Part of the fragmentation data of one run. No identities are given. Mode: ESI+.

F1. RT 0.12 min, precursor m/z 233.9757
90.8972 [10%]; 98.9743 [19%]; 113.9430 [14%]; 114.9522 [26%]; 115.9621 [10%]; 116.9235 [10%]; 131.9513 [18%]; 131.9733 [10%]; 132.9566 [100%]; 133.0974 [14%];
134.9229 [10%]; 142.9536 [21%]; 149.9067 [11%]; 149.9581 [35%]; 150.9701 [23%]; 151.9699 [10%]; 152.9632 [10%]; 157.9592 [11%]; 158.9956 [12%]; 160.0002 [11%];
162.0847 [15%]; 169.0571 [11%]; 173.9604 [14%]; 173.9845 [13%]; 174.9661 [13%]; 189.9689 [10%]; 191.9675 [21%]; 210.9775 [10%]

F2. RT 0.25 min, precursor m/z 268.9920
45.0340 [10%]; 98.9761 [9%]; 104.9898 [100%]; 105.9927 [14%]; 146.9126 [12%]; 164.9277 [9%]; 186.9948 [43%]; 187.9993 [13%]; 192.8855 [9%]

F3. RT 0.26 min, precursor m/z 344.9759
104.9901 [100%]; 105.9948 [11%]; 115.0710 [11%]; 139.1223 [10%]; 164.9189 [54%]; 166.9103 [12%]; 180.8943 [47%]; 180.9746 [11%]; 199.0122 [11%]; 200.9752 [11%];
222.9746 [9%]; 224.9328 [13%]; 242.9446 [11%]; 262.9027 [10%]; 262.9799 [28%]; 263.9831 [18%]; 265.8580 [10%]; 276.9303 [9%]; 280.9156 [11%]; 280.9823 [17%];
285.8634 [10%]; 293.0118 [12%]; 300.8380 [9%]; 300.8911 [11%]; 304.8523 [14%]; 306.8546 [10%]; 342.8332 [17%]; 342.9068 [10%]

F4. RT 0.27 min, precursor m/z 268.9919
104.9915 [100%]; 105.9909 [10%]; 106.9910 [12%]; 107.9634 [7%]; 108.8890 [5%]; 146.9152 [10%]; 186.9968 [10%]; 187.0208 [9%]; 188.9294 [11%]; 210.9579 [10%]

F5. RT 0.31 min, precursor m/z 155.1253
98.9707 [3%]; 100.9103 [2%]; 102.0583 [3%]; 104.0204 [3%]; 109.0510 [4%]; 112.0861 [46%]; 112.1273 [2%]; 112.9035 [2%]; 113.0884 [7%]; 113.1128 [2%];
113.1297 [2%]; 115.1139 [3%]; 124.0347 [2%]; 125.0067 [3%]; 131.0957 [3%]; 136.0971 [4%]; 153.0991 [2%]; 155.1288 [100%]

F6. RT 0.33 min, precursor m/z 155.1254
56.9506 [5%]; 74.9832 [5%]; 102.9885 [5%]; 112.0869 [100%]; 113.0911 [8%]; 114.0984 [5%]; 114.8985 [5%]; 116.9927 [5%]; 120.0823 [7%]; 136.0924 [5%];
144.0944 [4%]; 146.9949 [5%]

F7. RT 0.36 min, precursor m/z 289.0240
61.9391 [13%]; 97.9898 [15%]; 102.1281 [100%]; 103.1307 [19%]; 116.0074 [15%]; 117.9958 [30%]; 124.0678 [13%]; 127.0358 [17%]; 129.9255 [16%]; 136.9745 [41%];
137.9709 [13%]; 146.9956 [18%]; 152.1148 [16%]; 157.0288 [15%]; 161.0083 [15%]; 163.0206 [15%]; 164.9126 [13%]; 169.0154 [39%]; 173.9796 [15%]; 180.0782 [13%];
181.9617 [20%]; 184.0844 [14%]; 187.0570 [18%]; 189.9529 [18%]; 191.1250 [18%]; 230.0016 [15%]; 248.0046 [14%]; 287.1899 [14%]

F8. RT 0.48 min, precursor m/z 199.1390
48.9265 [14%]; 73.0021 [13%]; 94.0684 [16%]; 96.0804 [27%]; 108.0630 [28%]; 109.0724 [18%]; 110.1020 [14%]; 112.0764 [24%]; 119.0611 [15%]; 121.0749 [26%];
122.0940 [37%]; 124.0764 [13%]; 124.0977 [15%]; 134.0950 [15%]; 135.0944 [77%]; 136.1022 [22%]; 137.0658 [13%]; 138.0384 [13%]; 139.0796 [13%]; 139.0953 [20%];
153.1001 [17%]; 154.1094 [16%]; 155.1130 [32%]; 163.0737 [16%]; 163.1247 [100%]; 181.1339 [49%]; 182.1341 [13%]; 197.1298 [14%]

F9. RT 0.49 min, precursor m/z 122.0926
45.9151 [3%]; 55.8988 [3%]; 75.0950 [3%]; 83.0921 [2%]; 92.0443 [3%]; 93.0583 [3%]; 94.0655 [4%]; 96.0750 [4%]; 98.8708 [3%]; 101.1140 [3%];
103.0367 [3%]; 105.0592 [4%]; 106.0638 [27%]; 107.0709 [23%]; 107.0958 [4%]; 108.0760 [7%]; 111.0598 [3%]; 113.8540 [2%]; 120.0793 [14%]; 122.0957 [100%]

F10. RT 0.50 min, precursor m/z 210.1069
95.0556 [12%]; 100.1146 [11%]; 108.0793 [82%]; 109.0743 [97%]; 120.0793 [16%]; 121.0873 [11%]; 122.0711 [11%]; 124.0588 [12%]; 130.9679 [14%]; 132.9599 [11%];
136.0755 [76%]; 136.1124 [34%]; 137.0831 [100%]; 138.0893 [18%]; 139.0825 [18%]; 147.0856 [11%]; 149.1067 [20%]; 150.1197 [11%]; 159.0913 [11%]; 162.0815 [14%];
164.1061 [87%]; 165.1075 [21%]; 166.1123 [12%]; 167.1199 [62%]; 177.1072 [19%]; 179.0893 [11%]; 191.1056 [11%]; 192.1085 [20%]

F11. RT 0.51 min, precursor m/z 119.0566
45.0407 [2%]; 45.9920 [2%]; 51.0697 [2%]; 59.0589 [2%]; 61.9187 [2%]; 68.9546 [2%]; 69.0041 [2%]; 85.0707 [2%]; 87.9637 [2%]; 90.0708 [2%];
92.0482 [16%]; 93.0510 [2%]; 94.0586 [2%]; 97.9934 [2%]; 99.0054 [2%]; 106.0635 [2%]; 107.0679 [2%]; 108.0770 [2%]; 108.1307 [2%]; 110.9342 [2%];
119.0603 [100%]

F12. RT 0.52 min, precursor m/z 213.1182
71.0125 [4%]; 91.0492 [5%]; 96.0654 [4%]; 107.0856 [6%]; 108.0760 [6%]; 109.0751 [100%]; 110.0780 [12%]; 112.0817 [5%]; 121.9899 [4%]; 122.0978 [8%];
124.1118 [49%]; 125.1178 [12%]; 133.0752 [5%]; 134.0863 [8%]; 135.0944 [6%]; 136.0788 [5%]; 149.1068 [15%]; 153.1013 [4%]; 154.1330 [4%]; 162.0747 [11%];
167.1187 [53%]; 168.1203 [5%]; 177.1039 [16%]; 195.1156 [13%]

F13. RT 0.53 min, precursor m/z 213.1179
91.0577 [4%]; 105.0654 [7%]; 107.0663 [7%]; 107.0861 [8%]; 108.0812 [7%]; 109.0750 [53%]; 110.0866 [5%]; 122.0965 [30%]; 124.1116 [100%]; 125.1161 [19%];
126.1185 [5%]; 128.1070 [4%]; 133.0745 [8%]; 134.0842 [8%]; 148.0938 [5%]; 149.1084 [15%]; 150.1161 [9%]; 151.1216 [6%]; 154.1266 [4%]; 158.0946 [5%];
162.0764 [6%]; 165.1108 [7%]; 167.1184 [27%]; 168.1201 [6%]; 176.1055 [6%]; 177.1007 [5%]; 195.1162 [5%]; 195.1507 [9%]

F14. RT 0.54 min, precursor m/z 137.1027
45.9920 [9%]; 77.9254 [9%]; 79.9767 [11%]; 91.0529 [9%]; 93.0581 [13%]; 94.0634 [100%]; 95.0709 [23%]; 96.0835 [17%]; 103.0530 [17%]; 106.0650 [10%];
107.0528 [10%]; 108.0451 [13%]; 108.0821 [44%]; 109.0839 [16%]; 110.0942 [25%]; 113.8987 [10%]; 118.8780 [11%]; 120.0255 [10%]; 120.0809 [34%]; 121.0883 [14%];
122.0586 [19%]; 123.0678 [46%]; 124.0710 [9%]; 130.9931 [9%]; 135.0711 [11%]; 135.1044 [10%]

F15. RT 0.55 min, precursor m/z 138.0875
63.9730 [1%]; 91.0528 [3%]; 93.0558 [3%]; 93.0697 [2%]; 94.0642 [23%]; 95.0435 [1%]; 95.0716 [8%]; 96.0766 [4%]; 97.0895 [1%]; 97.9874 [1%];
103.0521 [3%]; 104.0488 [2%]; 104.9390 [1%]; 105.0571 [2%]; 108.0470 [1%]; 108.0805 [16%]; 109.0858 [3%]; 110.0964 [6%]; 111.0999 [1%]; 120.0805 [4%];
121.0881 [2%]; 122.0609 [4%]; 122.0954 [1%]; 123.0678 [7%]; 124.0719 [1%]; 136.0756 [6%]; 136.1107 [1%]; 138.0914 [100%]

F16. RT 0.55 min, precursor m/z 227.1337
123.0916 [100%]; 124.0957 [5%]; 147.0947 [5%]; 163.1233 [9%]; 176.0930 [5%]; 181.1344 [54%]; 182.1370 [6%]; 191.1187 [5%]; 209.1303 [9%]

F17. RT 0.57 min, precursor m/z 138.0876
45.9920 [2%]; 60.9393 [2%]; 73.9500 [2%]; 79.0033 [2%]; 91.0524 [4%]; 91.0719 [2%]; 93.0565 [4%]; 94.0639 [21%]; 95.0708 [10%]; 95.9928 [2%];
96.0791 [5%]; 97.9901 [4%]; 98.9757 [1%]; 104.0489 [2%]; 105.0567 [2%]; 106.0658 [1%]; 108.0802 [16%]; 109.0860 [2%]; 109.1069 [2%]; 110.0965 [6%];
117.0639 [2%]; 120.0803 [7%]; 121.0859 [2%]; 122.0591 [7%]; 123.0667 [9%]; 135.1080 [2%]; 136.0748 [10%]; 138.0915 [100%]

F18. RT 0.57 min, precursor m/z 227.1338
97.0762 [4%]; 110.0855 [4%]; 123.0917 [100%]; 124.0972 [8%]; 137.1078 [5%]; 141.1109 [6%]; 148.0972 [6%]; 149.0075 [6%]; 163.1228 [13%]; 176.0931 [5%];
181.1345 [60%]; 182.1355 [8%]; 191.1169 [9%]; 192.1160 [6%]; 209.1271 [9%]

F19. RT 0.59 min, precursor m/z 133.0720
73.0583 [1%]; 87.1078 [1%]; 91.0444 [2%]; 92.0471 [18%]; 93.0501 [2%]; 94.0625 [1%]; 96.9210 [1%]; 98.9441 [1%]; 103.9330 [1%]; 104.0426 [1%];
110.0354 [2%]; 117.0470 [1%]; 117.0744 [1%]; 118.0511 [9%]; 122.9297 [2%]; 123.8552 [1%]; 131.0619 [4%]; 133.0757 [100%]

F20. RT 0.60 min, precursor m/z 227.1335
107.0877 [9%]; 108.0894 [8%]; 111.0780 [8%]; 112.0871 [9%]; 120.0146 [8%]; 121.0626 [8%]; 122.1025 [9%]; 123.0584 [8%]; 123.0900 [100%]; 124.0744 [9%];
137.0837 [8%]; 137.1063 [17%]; 139.0762 [30%]; 141.1120 [17%]; 145.0291 [8%]; 147.0927 [12%]; 148.1059 [9%]; 161.1219 [8%]; 163.0206 [9%]; 163.1240 [14%];
164.1244 [9%]; 165.0992 [9%]; 166.0715 [8%]; 168.1048 [8%]; 178.1274 [8%]; 181.1349 [69%]; 208.1396 [9%]; 209.1314 [13%]

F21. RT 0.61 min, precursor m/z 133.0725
92.0481 [17%]; 93.0517 [3%]; 98.1348 [1%]; 106.0584 [1%]; 118.0526 [5%]; 131.0610 [2%]; 133.0762 [100%]

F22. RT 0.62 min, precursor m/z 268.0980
52.0737 [9%]; 94.0394 [8%]; 95.8745 [8%]; 113.9624 [8%]; 116.9109 [9%]; 119.0347 [9%]; 123.0973 [8%]; 124.0745 [8%]; 127.0000 [8%]; 133.0725 [18%];
135.1128 [10%]; 136.0611 [100%]; 137.0659 [11%]; 141.1214 [8%]; 149.1023 [8%]; 149.1193 [9%]; 152.0566 [14%]; 164.0099 [8%]; 168.1306 [8%]; 170.9998 [8%];
174.0479 [9%]; 178.1169 [9%]; 192.1437 [9%]; 199.1136 [8%]; 206.0135 [9%]; 223.1473 [9%]; 227.9495 [8%]; 239.1844 [9%]

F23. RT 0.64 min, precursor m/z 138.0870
81.9973 [66%]; 91.0492 [67%]; 94.0627 [92%]; 95.0700 [53%]; 96.0771 [55%]; 97.0150 [63%]; 97.8886 [80%]; 97.9913 [72%]; 104.0527 [67%]; 108.0822 [56%];
112.1060 [73%]; 118.0593 [77%]; 118.9647 [56%]; 119.0363 [75%]; 120.0778 [100%]; 121.0736 [64%]; 121.0889 [50%]; 122.0822 [63%]; 123.0708 [70%]; 131.9736 [58%];
135.1048 [89%]; 136.0732 [81%]; 136.1123 [70%]

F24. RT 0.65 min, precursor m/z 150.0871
52.9760 [4%]; 61.0206 [4%]; 70.0750 [4%]; 82.8748 [4%]; 87.0577 [4%]; 89.0826 [4%]; 92.0495 [4%]; 93.0565 [5%]; 94.0595 [8%]; 106.0643 [82%];
107.0724 [73%]; 108.0793 [100%]; 109.0835 [17%]; 117.0553 [9%]; 118.0590 [4%]; 120.0800 [7%]; 122.0587 [12%]; 131.0734 [6%]; 131.9735 [5%]; 132.0806 [11%];
133.0862 [5%]; 134.0607 [5%]; 134.0961 [22%]; 135.1035 [18%]

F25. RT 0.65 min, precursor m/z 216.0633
86.9928 [4%]; 91.0485 [7%]; 95.0661 [5%]; 97.9988 [6%]; 98.9744 [14%]; 98.9955 [5%]; 109.0975 [5%]; 112.1109 [7%]; 120.0799 [23%]; 124.0921 [5%];
131.9758 [5%]; 134.0957 [100%]; 135.1038 [51%]; 136.1061 [7%]; 138.1104 [8%]; 141.0667 [5%]; 142.9578 [5%]; 144.0202 [4%]; 152.1074 [4%]; 158.9307 [5%];
178.1406 [4%]; 196.1547 [7%]; 196.9698 [5%]; 198.1101 [4%]; 199.0405 [4%]; 200.1446 [4%]; 201.1586 [5%]; 214.1564 [5%]

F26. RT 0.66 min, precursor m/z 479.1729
78.9821 [9%]; 96.0381 [10%]; 98.0559 [9%]; 101.0281 [9%]; 126.0529 [19%]; 131.0203 [11%]; 138.0538 [100%]; 140.0524 [10%]; 144.0648 [35%]; 145.0726 [12%];
157.9945 [11%]; 165.1160 [19%]; 168.0649 [33%]; 186.0773 [36%]; 187.0343 [11%]; 204.0857 [25%]; 205.0880 [14%]; 227.0825 [10%]; 230.0438 [10%]; 238.0108 [9%];
248.0666 [10%]; 248.9387 [11%]; 276.1019 [9%]; 307.0788 [11%]; 324.1513 [11%]; 343.1097 [11%]; 379.2196 [9%]; 388.9704 [10%]

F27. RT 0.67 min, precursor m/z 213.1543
108.0807 [8%]; 110.0973 [6%]; 120.0805 [6%]; 121.0763 [7%]; 123.0890 [8%]; 134.0979 [11%]; 135.0916 [19%]; 136.1006 [7%]; 147.0913 [4%]; 149.1061 [8%];
150.1140 [11%]; 161.1036 [5%]; 163.1206 [5%]; 167.1181 [5%]; 177.1386 [39%]; 178.1413 [6%]; 195.1497 [100%]; 196.1526 [9%]

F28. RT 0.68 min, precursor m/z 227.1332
109.9123 [4%]; 110.0839 [6%]; 123.0909 [100%]; 124.0951 [13%]; 145.0067 [6%]; 147.0899 [7%]; 163.1226 [10%]; 168.1382 [6%]; 176.0964 [10%]; 181.1335 [67%];
182.1225 [11%]; 191.1152 [5%]; 209.1292 [11%]; 209.1660 [9%]; 227.1365 [15%]

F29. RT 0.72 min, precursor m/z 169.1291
94.0628 [6%]; 95.0593 [34%]; 96.0263 [4%]; 96.0906 [4%]; 100.8961 [4%]; 107.0582 [17%]; 108.0870 [4%]; 109.0747 [100%]; 110.0311 [5%]; 110.0802 [21%];
111.0777 [11%]; 121.0754 [9%]; 126.1266 [4%]; 135.0892 [14%]; 136.0997 [12%]; 150.1115 [6%]; 151.1221 [24%]; 152.1011 [7%]; 152.1219 [7%]; 169.1297 [10%]

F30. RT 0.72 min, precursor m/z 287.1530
115.0987 [10%]; 116.1037 [10%]; 120.0821 [11%]; 121.0776 [18%]; 122.0817 [11%]; 124.0765 [10%]; 135.0932 [15%]; 136.0763 [12%]; 136.0997 [23%]; 137.0566 [10%];
137.1062 [17%]; 138.0978 [20%]; 141.1148 [14%]; 142.0888 [10%]; 161.1026 [16%]; 165.0529 [10%]; 179.1190 [100%]; 180.1180 [16%]; 184.0869 [10%]; 190.1227 [10%];
191.0643 [10%]; 200.9950 [11%]; 207.1156 [14%]; 225.1246 [61%]; 239.1471 [11%]; 241.1535 [15%]; 268.1783 [10%]; 287.1558 [14%]

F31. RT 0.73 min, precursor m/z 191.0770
104.0484 [10%]; 129.0459 [4%]; 131.0600 [100%]; 132.0656 [16%]; 145.0762 [40%]; 146.0777 [6%]; 173.0710 [62%]; 174.0753 [8%]

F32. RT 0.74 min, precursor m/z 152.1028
91.0518 [10%]; 94.9129 [10%]; 95.0001 [11%]; 95.0594 [43%]; 96.0691 [13%]; 106.0643 [24%]; 107.0716 [36%]; 108.0417 [15%]; 108.0778 [42%]; 109.0767 [51%];
110.0913 [10%]; 113.8667 [10%]; 114.0111 [10%]; 118.0683 [10%]; 120.0810 [29%]; 121.0822 [20%]; 122.0963 [10%]; 131.0635 [10%]; 132.0793 [11%]; 133.0769 [13%];
134.0562 [13%]; 134.0975 [64%]; 135.1020 [100%]; 136.0733 [10%]; 136.1108 [30%]; 137.0812 [15%]; 137.1222 [12%]; 150.0930 [23%]

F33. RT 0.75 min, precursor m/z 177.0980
119.0595 [8%]; 131.0603 [37%]; 132.0676 [17%]; 145.0750 [7%]; 159.0922 [100%]; 160.0948 [10%]

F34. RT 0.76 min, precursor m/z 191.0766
51.8987 [4%]; 104.0506 [6%]; 113.9644 [4%]; 119.0603 [6%]; 131.0601 [100%]; 132.0669 [8%]; 142.9596 [5%]; 145.0768 [44%]; 146.0827 [8%]; 150.9973 [5%];
163.0685 [5%]; 173.0104 [4%]; 173.0697 [46%]; 173.1061 [4%]; 174.0796 [11%]; 189.1506 [4%]

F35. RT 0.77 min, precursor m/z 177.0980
119.0587 [10%]; 131.0601 [29%]; 132.0682 [20%]; 145.0763 [6%]; 158.0822 [4%]; 159.0925 [100%]; 160.0954 [12%]

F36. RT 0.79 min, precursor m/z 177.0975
100.0736 [6%]; 104.0494 [4%]; 107.0611 [4%]; 119.0599 [16%]; 121.0847 [4%]; 131.0597 [33%]; 132.0686 [35%]; 133.0717 [6%]; 144.0707 [5%]; 145.0748 [11%];
146.0534 [4%]; 157.0720 [5%]; 159.0918 [100%]; 160.0954 [13%]; 175.1220 [5%]

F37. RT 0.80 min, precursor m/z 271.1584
149.1070 [26%]; 167.1180 [87%]; 168.1214 [10%]; 225.1609 [100%]; 226.1638 [14%]; 253.1570 [6%]

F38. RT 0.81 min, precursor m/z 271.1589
149.1076 [25%]; 167.1188 [100%]; 168.1222 [12%]; 225.1612 [100%]; 226.1644 [13%]; 253.1546 [6%]

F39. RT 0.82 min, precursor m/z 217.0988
98.0284 [14%]; 98.9733 [100%]; 105.9969 [20%]; 108.0790 [22%]; 111.0389 [16%]; 112.0913 [15%]; 113.9666 [17%]; 115.0689 [14%]; 116.1123 [16%]; 119.0599 [18%];
120.0800 [13%]; 131.1228 [17%]; 131.9735 [13%]; 134.1004 [30%]; 135.1049 [24%]; 139.0841 [18%]; 141.1163 [30%]; 145.1009 [13%]; 155.1067 [16%]; 158.0149 [42%];
159.0085 [13%]; 159.0937 [14%]; 174.1134 [14%]; 176.0184 [14%]; 184.0951 [14%]; 200.1474 [15%]; 201.1502 [19%]; 201.9972 [14%]

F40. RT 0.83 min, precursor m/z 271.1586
149.1084 [32%]; 167.1186 [88%]; 168.1222 [11%]; 207.1497 [5%]; 225.1610 [100%]; 226.1645 [11%]; 253.1559 [5%]

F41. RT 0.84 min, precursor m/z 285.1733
135.0925 [5%]; 140.0965 [4%]; 141.1120 [7%]; 149.1118 [5%]; 155.1231 [4%]; 163.1230 [13%]; 176.1177 [6%]; 181.1341 [92%]; 182.1376 [13%]; 221.1655 [8%];
239.1756 [100%]; 240.1802 [18%]; 241.1817 [9%]; 249.1633 [6%]; 267.1689 [10%]; 268.1730 [8%]

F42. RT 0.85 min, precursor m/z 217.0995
46.0568 [25%]; 52.9745 [15%]; 97.9929 [26%]; 98.9729 [100%]; 106.0685 [16%]; 116.9888 [16%]; 118.0445 [20%]; 120.0779 [33%]; 121.0791 [16%]; 124.0788 [22%];
125.0198 [17%]; 128.0126 [19%]; 133.9754 [31%]; 134.0925 [66%]; 134.9971 [17%]; 135.1005 [43%]; 135.1265 [17%]; 136.1122 [23%]; 140.0975 [16%]; 147.0790 [17%];
147.1007 [16%]; 151.0119 [18%]; 155.8993 [18%]; 158.0092 [34%]; 167.1134 [21%]; 176.0201 [22%]; 193.9947 [19%]; 203.0895 [16%]

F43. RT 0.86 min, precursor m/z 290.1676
122.0965 [30%]; 127.0760 [12%]; 131.9513 [16%]; 135.1044 [21%]; 137.1166 [28%]; 141.1125 [26%]; 150.1269 [100%]; 151.1327 [39%]; 152.1376 [18%]; 172.1059 [14%];
176.0999 [16%]; 176.1454 [17%]; 190.1233 [34%]; 191.1264 [14%]; 204.1377 [41%]; 216.1383 [13%]; 219.1696 [14%]; 220.1709 [44%]; 231.0703 [18%]; 233.0045 [16%];
234.1475 [20%]; 242.1184 [14%]; 244.1340 [18%]; 244.1714 [24%]; 245.1784 [12%]; 262.1429 [19%]; 262.1821 [65%]; 272.1673 [18%]

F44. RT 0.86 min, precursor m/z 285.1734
163.0180 [4%]; 163.1231 [6%]; 179.1210 [6%]; 181.1344 [50%]; 182.1379 [7%]; 195.1498 [5%]; 239.1754 [100%]; 240.1789 [10%]; 267.1715 [8%]

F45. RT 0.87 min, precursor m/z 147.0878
119.0598 [9%]; 131.0601 [43%]; 132.0684 [100%]; 133.0708 [7%]; 147.0917 [47%]

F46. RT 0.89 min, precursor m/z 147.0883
119.0599 [11%]; 131.0605 [47%]; 132.0686 [100%]; 133.0713 [8%]; 147.0923 [50%]

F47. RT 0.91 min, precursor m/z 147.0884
119.0602 [13%]; 131.0606 [49%]; 132.0686 [100%]; 133.0718 [6%]; 147.0920 [39%]

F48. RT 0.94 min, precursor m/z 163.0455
59.0497 [11%]; 67.0945 [10%]; 73.0922 [9%]; 78.0094 [9%]; 87.8741 [9%]; 90.0339 [24%]; 109.0757 [12%]; 117.0431 [68%]; 118.0502 [14%]; 119.0861 [12%];
119.9862 [11%]; 120.0799 [12%]; 121.0079 [15%]; 121.0866 [16%]; 131.0567 [19%]; 132.0772 [12%]; 145.0098 [11%]; 145.0402 [100%]; 145.0745 [12%]; 146.0422 [11%];
146.0990 [9%]; 148.0694 [15%]; 150.0555 [9%]; 150.0945 [16%]; 150.9362 [11%]; 151.0583 [14%]; 151.0999 [17%]; 161.1017 [13%]

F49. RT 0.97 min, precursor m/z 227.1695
91.0558 [10%]; 98.0540 [10%]; 120.0790 [10%]; 122.0813 [13%]; 123.0901 [19%]; 135.0912 [24%]; 137.0730 [11%]; 137.0940 [10%]; 141.9657 [10%]; 147.0944 [20%];
149.1055 [41%]; 153.0980 [15%]; 161.0710 [15%]; 161.1098 [27%]; 162.1141 [17%]; 163.0790 [10%]; 166.1058 [10%]; 167.1174 [63%]; 168.1280 [18%]; 179.1188 [20%];
181.1337 [13%]; 183.9792 [10%]; 189.1026 [31%]; 191.1592 [20%]; 207.1137 [32%]; 208.8833 [13%]; 209.1678 [100%]; 210.1693 [21%]

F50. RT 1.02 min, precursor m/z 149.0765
57.9605 [7%]; 72.0334 [6%]; 81.9828 [13%]; 88.9437 [8%]; 89.8934 [7%]; 95.0641 [7%]; 95.9913 [10%]; 97.0737 [12%]; 103.0394 [10%]; 103.0549 [8%];
104.0465 [15%]; 106.0645 [8%]; 107.0733 [13%]; 107.9054 [7%]; 108.0791 [21%]; 119.0594 [29%]; 124.1076 [9%]; 131.0611 [80%]; 132.0664 [92%]; 133.0733 [26%];
134.0952 [24%]; 135.0826 [9%]; 135.1011 [11%]; 136.0945 [9%]; 147.0916 [100%]; 147.1297 [11%]

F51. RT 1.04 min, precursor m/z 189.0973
104.0488 [8%]; 119.0594 [13%]; 131.0603 [100%]; 132.0666 [54%]; 133.0700 [7%]; 145.0755 [56%]; 146.0811 [17%]; 147.0923 [4%]; 156.0700 [6%]; 157.0693 [4%];
171.0915 [7%]

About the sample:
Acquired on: impact
Preparation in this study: Sea surface water extracted on C18 or carbon solid phase; aerosol collected as sea spray; injections of 5-20 uL; reversed-phase LC on Bruker maXis Impact QTOF.
This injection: extract: aerosol headspace collection; material: sea spray aerosol; method: injection 10 uL
Data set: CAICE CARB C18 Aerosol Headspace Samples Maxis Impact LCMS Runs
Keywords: CAICE
Accession: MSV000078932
